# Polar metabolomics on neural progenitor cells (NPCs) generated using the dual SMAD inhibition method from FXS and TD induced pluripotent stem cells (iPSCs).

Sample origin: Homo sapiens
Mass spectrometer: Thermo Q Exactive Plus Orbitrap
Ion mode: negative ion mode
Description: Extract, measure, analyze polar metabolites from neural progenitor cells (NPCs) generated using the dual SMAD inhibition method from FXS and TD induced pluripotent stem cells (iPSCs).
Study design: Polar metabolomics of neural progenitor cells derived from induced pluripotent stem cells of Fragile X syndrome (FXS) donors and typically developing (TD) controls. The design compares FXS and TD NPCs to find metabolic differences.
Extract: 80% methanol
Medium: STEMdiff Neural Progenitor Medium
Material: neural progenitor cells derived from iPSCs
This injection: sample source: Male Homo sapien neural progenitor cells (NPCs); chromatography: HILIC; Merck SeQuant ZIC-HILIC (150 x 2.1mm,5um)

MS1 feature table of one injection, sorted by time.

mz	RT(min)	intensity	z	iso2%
427.234	2.05	4.7e5	1	-
362.172	2.05	3.3e5	1	-
200.057	2.07	1.3e6	-	-
156.056	2.07	1.2e6	-	-
203.093	2.07	1.2e6	-	-
178.061	2.07	1.2e6	-	-
98.035	2.07	1.2e6	-	-
151.061	2.07	1.2e6	-	-
127.050	2.07	1.1e6	-	-
155.035	2.07	1.1e6	-	-
211.073	2.07	1.1e6	-	-
104.024	2.07	1.1e6	-	-
204.088	2.07	1.1e6	-	-
158.035	2.07	1.1e6	-	-
169.051	2.07	1.1e6	-	-
162.030	2.07	1.1e6	-	-
143.035	2.07	1.1e6	-	-
177.041	2.07	1.0e6	-	-
151.050	2.07	1.0e6	-	-
137.046	2.07	1.0e6	-	-
176.046	2.07	9.9e5	-	-
135.019	2.07	9.9e5	-	-
179.056	2.07	9.8e5	-	-
188.093	2.07	9.7e5	-	-
237.089	2.07	9.5e5	-	-
97.003	2.07	9.4e5	-	-
230.104	2.07	9.4e5	-	-
199.073	2.07	9.1e5	-	-
110.023	2.07	9.0e5	-	-
239.105	2.07	8.9e5	-	-
241.084	2.07	8.3e5	-	-
218.068	2.07	8.0e5	-	-
255.100	2.07	7.7e5	-	-
224.094	2.07	7.5e5	-	-
100.998	2.07	7.5e5	-	-
146.046	2.07	7.4e5	-	-
123.030	2.07	7.4e5	-	-
115.050	2.07	7.2e5	-	-
223.073	2.07	7.0e5	-	-
117.044	2.07	7.0e5	-	-
154.061	2.07	6.8e5	-	-
180.077	2.07	6.8e5	-	-
100.003	2.07	6.8e5	-	-
153.029	2.07	6.7e5	-	-
126.030	2.07	6.6e5	-	-
115.029	2.07	6.5e5	-	-
84.019	2.07	6.3e5	-	-
144.019	2.07	6.2e5	-	-
112.039	2.07	6.1e5	-	-
252.100	2.07	5.7e5	-	-
215.093	2.07	5.7e5	-	-
794.554	2.07	5.5e5	-	-
251.105	2.07	5.5e5	-	-
214.109	2.07	5.4e5	-	-
244.084	2.07	5.4e5	-	-
85.003	2.07	5.0e5	-	-
174.041	2.07	4.9e5	-	-
268.095	2.07	4.9e5	-	-
96.044	2.07	4.9e5	-	-
155.045	2.07	4.8e5	-	-
126.018	2.07	4.7e5	-	-
267.100	2.07	4.6e5	-	-
217.084	2.07	4.3e5	-	-
189.089	2.07	4.1e5	-	-
249.089	2.07	4.1e5	-	-
181.072	2.07	4.0e5	-	-
85.039	2.07	4.0e5	-	-
139.014	2.07	4.0e5	-	-
220.084	2.07	3.9e5	-	-
112.003	2.07	3.9e5	-	-
215.057	2.07	3.9e5	-	-
221.068	2.07	3.9e5	-	-
259.095	2.07	3.8e5	-	-
226.109	2.07	3.8e5	-	-
204.052	2.07	3.7e5	-	-
278.116	2.07	3.5e5	-	-
239.069	2.07	3.5e5	-	-
257.079	2.07	3.5e5	-	-
188.046	2.07	3.5e5	-	-
127.014	2.07	3.5e5	-	-
153.066	2.07	3.4e5	-	-
156.041	2.07	3.3e5	-	-
174.030	2.07	3.3e5	-	-
101.982	2.07	3.3e5	-	-
72.008	2.07	3.2e5	-	-
162.041	2.07	3.1e5	-	-
248.079	2.07	3.0e5	-	-
170.071	2.07	3.0e5	-	-
103.029	2.07	3.0e5	-	-
244.120	2.07	2.9e5	-	-
699.497	2.07	2.9e5	-	-
195.052	2.07	2.9e5	-	-
256.084	2.07	2.8e5	-	-
120.032	2.07	2.8e5	-	-
263.165	2.07	2.8e5	-	-
96.032	2.07	2.7e5	-	-
112.998	2.07	2.6e5	-	-
228.100	2.07	2.4e5	-	-
254.116	2.07	2.4e5	-	-
205.109	2.07	2.3e5	-	-
